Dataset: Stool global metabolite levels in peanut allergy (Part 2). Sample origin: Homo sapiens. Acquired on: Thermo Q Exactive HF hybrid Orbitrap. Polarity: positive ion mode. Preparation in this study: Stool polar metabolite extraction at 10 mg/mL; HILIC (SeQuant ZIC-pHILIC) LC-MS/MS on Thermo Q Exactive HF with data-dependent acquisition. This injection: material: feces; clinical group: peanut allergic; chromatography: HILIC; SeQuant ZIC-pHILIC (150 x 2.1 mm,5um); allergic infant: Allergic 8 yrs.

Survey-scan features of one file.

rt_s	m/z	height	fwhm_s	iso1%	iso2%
576	252.1064	1.8e5	16	-	-
576	145.0977	1.6e5	26	-	-
576	351.1661	1.6e5	13	-	-
576	258.1333	1.5e5	13	-	-
578	366.1776	6.2e5	13	-	-
578	206.1022	4.3e5	21	-	-
578	281.1506	4.2e5	11	-	-
578	272.1252	4.0e5	16	-	-
578	271.1414	3.9e5	13	-	-
578	259.0939	3.6e5	15	-	-
578	202.1440	3.3e5	13	-	-
578	287.1223	2.7e5	21	-	-
578	267.1353	2.6e5	19	-	-
578	290.0818	2.4e5	15	-	-
578	252.1087	2.4e5	16	-	-
578	144.9822	2.4e5	12	-	-
578	232.1555	2.2e5	15	-	-
578	255.1350	2.1e5	11	-	-
578	331.1852	1.7e5	21	-	-
578	308.1325	1.6e5	18	-	-
578	369.2009	1.5e5	29	-	-
578	183.0787	1.4e5	15	-	-
578	228.0866	1.4e5	10	-	-
578	314.1715	1.4e5	13	-	-
578	289.1410	1.4e5	10	-	-
579	258.0983	7.5e5	11	-	-
579	243.1328	7.5e5	19	18	-
579	366.1741	7.0e5	16	-	-
579	114.0919	5.8e5	35	-	-
579	259.1278	5.8e5	15	-	-
579	242.1131	4.7e5	13	-	-
579	214.0719	4.7e5	15	-	-
579	219.1348	4.3e5	10	-	-
579	271.1385	3.7e5	16	-	-
579	313.1774	3.3e5	16	-	-
579	305.1360	3.3e5	16	-	-
579	290.0787	2.8e5	18	-	-
579	236.1119	2.7e5	11	-	-
579	270.1196	2.4e5	18	-	-
579	280.1407	2.1e5	10	-	-
579	124.0397	2.0e5	16	-	-
579	213.0982	2.0e5	16	-	-
579	274.0932	1.9e5	11	-	-
579	181.1230	1.8e5	8	-	-
579	152.1284	1.7e5	18	-	-
579	248.1250	1.5e5	13	-	-
579	95.0497	1.5e5	11	-	-
581	247.1298	8.2e5	18	-	-
581	256.1168	5.8e5	15	-	-
581	134.0815	5.5e5	7	-	-
581	342.1533	4.5e5	15	-	-
581	214.0702	3.9e5	11	-	-
581	141.0661	2.7e5	26	-	-
581	201.0866	2.5e5	10	-	-
581	202.0830	2.3e5	15	-	-
581	287.1249	2.2e5	18	-	-
581	253.1194	2.0e5	11	-	-
581	137.0348	1.6e5	10	-	-
581	214.1082	1.6e5	10	-	-
581	247.1668	1.5e5	11	-	-
581	118.0779	1.4e5	6	-	-
581	156.0659	1.4e5	18	-	-
581	210.0575	1.4e5	8	-	-
581	74.0971	1.4e5	24	-	-
581	214.0909	1.3e5	18	-	-
583	225.0991	5.9e5	23	-	-
583	242.1144	3.5e5	15	-	-
583	241.1170	3.2e5	15	-	-
583	176.5846	3.1e5	11	-	-
583	320.1333	2.1e5	30	-	-
583	258.1150	1.9e5	11	-	-
583	301.1400	1.5e5	16	-	-
583	330.1835	1.3e5	16	-	-
584	160.1088	9.0e5	15	-	-
584	256.1190	7.0e5	16	-	-
584	225.0971	6.0e5	19	-	-
584	247.1278	5.6e5	19	-	-
584	226.0831	5.2e5	13	-	-
584	216.0987	2.9e5	16	-	-
584	286.1381	2.3e5	13	-	-
584	341.1438	2.0e5	13	-	-
584	227.1020	1.7e5	10	-	-
584	187.1085	1.6e5	11	-	-
584	388.1601	1.5e5	18	-	-
586	295.1636	5.9e5	13	22	-
586	190.1444	5.2e5	23	-	-
586	198.0882	5.0e5	13	-	-
586	305.1326	3.1e5	19	-	-
586	272.1323	2.8e5	18	-	-
586	213.1243	2.4e5	16	-	-
586	273.1456	1.8e5	15	-	-
586	100.0763	1.6e5	16	-	-
586	371.1430	1.6e5	18	-	-
586	288.1076	1.5e5	40	-	-
586	282.1348	1.5e5	18	-	-
586	241.0810	1.5e5	13	-	-
586	255.1328	1.4e5	29	-	-
586	244.1191	1.3e5	11	-	-
587	161.0921	8.4e5	14	-	-
587	244.0801	8.0e5	12	-	-
587	198.0874	6.6e5	15	-	-
587	226.0814	5.8e5	16	-	-
587	186.0765	5.2e5	13	-	-
587	371.1904	5.1e5	11	-	-
587	138.0554	4.3e5	8	-	-
587	128.0710	3.8e5	21	-	-
587	288.2014	3.4e5	22	-	-
587	201.0875	3.4e5	10	-	-
587	205.0490	3.3e5	8	-	-
587	241.1194	3.2e5	18	-	-
587	86.0970	3.1e5	61	-	-
587	304.1484	3.1e5	18	-	-
587	252.1216	3.0e5	19	-	-
587	304.1516	2.8e5	19	-	-
587	213.1225	2.6e5	13	-	-
587	205.0894	2.4e5	16	-	-
587	216.1238	2.1e5	11	-	-
587	278.1246	2.0e5	15	-	-
587	424.1802	2.0e5	15	-	-
587	288.1174	1.9e5	16	-	-
587	321.1573	1.9e5	12	-	-
587	169.0360	1.9e5	11	-	-
587	258.1096	1.8e5	18	-	-
587	329.1719	1.7e5	18	-	-
587	315.1676	1.7e5	10	-	-
587	286.1409	1.7e5	16	-	-
587	88.0763	1.7e5	10	-	-
587	344.1326	1.6e5	19	-	-
587	217.1185	1.6e5	21	-	-
587	235.1357	1.4e5	15	-	-
587	375.2225	1.4e5	22	-	-
587	145.0612	1.4e5	9	-	-
587	144.0658	1.3e5	18	-	-
589	323.1840	6.3e5	22	-	-
589	146.1490	5.7e5	8	-	-
589	240.0856	3.3e5	8	-	-
589	343.1878	3.3e5	14	-	-
589	252.1241	2.8e5	14	-	-
589	234.0963	2.7e5	21	-	-
589	273.1429	2.6e5	8	-	-
589	336.1770	2.6e5	12	-	-
589	144.9827	2.3e5	14	-	-
589	321.1540	2.2e5	13	-	-
589	257.1223	2.1e5	10	-	-
589	216.0969	2.1e5	13	-	-
589	271.1304	2.1e5	13	-	-
589	292.1494	1.9e5	9	-	-
589	306.1560	1.7e5	10	-	-
589	347.0939	1.4e5	32	-	-
591	232.1302	6.0e5	13	-	-
591	159.1129	5.2e5	11	-	-
591	249.6175	4.4e5	22	35	-
591	288.2041	4.1e5	14	-	-
591	371.1937	4.0e5	16	-	-
591	89.1079	3.8e5	11	-	-
591	169.0943	3.7e5	13	-	-
591	172.0718	3.4e5	12	-	-
591	343.1845	3.3e5	36	-	-
591	146.0931	3.0e5	6	-	-
591	346.1474	2.7e5	11	-	-
591	253.1171	2.6e5	22	-	-
591	264.1454	2.5e5	26	-	-
591	234.0983	2.3e5	8	-	-
591	357.1747	1.8e5	29	-	-
591	246.0972	1.8e5	16	-	-
591	180.0771	1.7e5	13	-	-
591	146.9805	1.6e5	27	-	-
591	158.0816	1.5e5	16	-	-
591	288.1199	1.5e5	6	-	-
592	323.1810	7.9e5	24	-	-
592	285.1542	6.4e5	14	-	-
592	260.1141	5.2e5	19	-	-
592	251.1400	4.9e5	14	-	-
592	195.1136	3.7e5	14	-	-
592	159.0445	3.1e5	11	-	-
592	163.1407	3.0e5	13	-	-
592	232.1279	2.5e5	18	-	-
592	175.5740	2.4e5	14	-	-
592	276.1448	2.4e5	13	-	-
592	317.2164	2.3e5	27	-	-
592	198.0761	2.3e5	14	-	-
592	112.1125	2.1e5	14	-	-
592	176.2126	2.1e5	16	-	-
592	120.0658	1.9e5	11	-	-
592	269.1124	1.9e5	18	-	-
592	328.1375	1.8e5	6	-	-
592	389.2387	1.8e5	13	-	-
592	96.2232	1.7e5	8	-	-
594	160.1540	7.3e5	19	-	-
594	140.1072	5.7e5	19	-	-
594	260.1981	5.7e5	14	-	-
594	285.1569	4.5e5	14	-	-
594	260.1116	4.5e5	19	-	-
594	171.0948	4.4e5	11	-	-
594	249.6203	4.3e5	17	-	-
594	160.1095	4.0e5	19	-	-
594	251.1378	3.7e5	14	-	-
594	240.0877	3.4e5	14	-	-
594	272.1348	3.3e5	22	-	-
594	254.1033	3.3e5	29	-	-
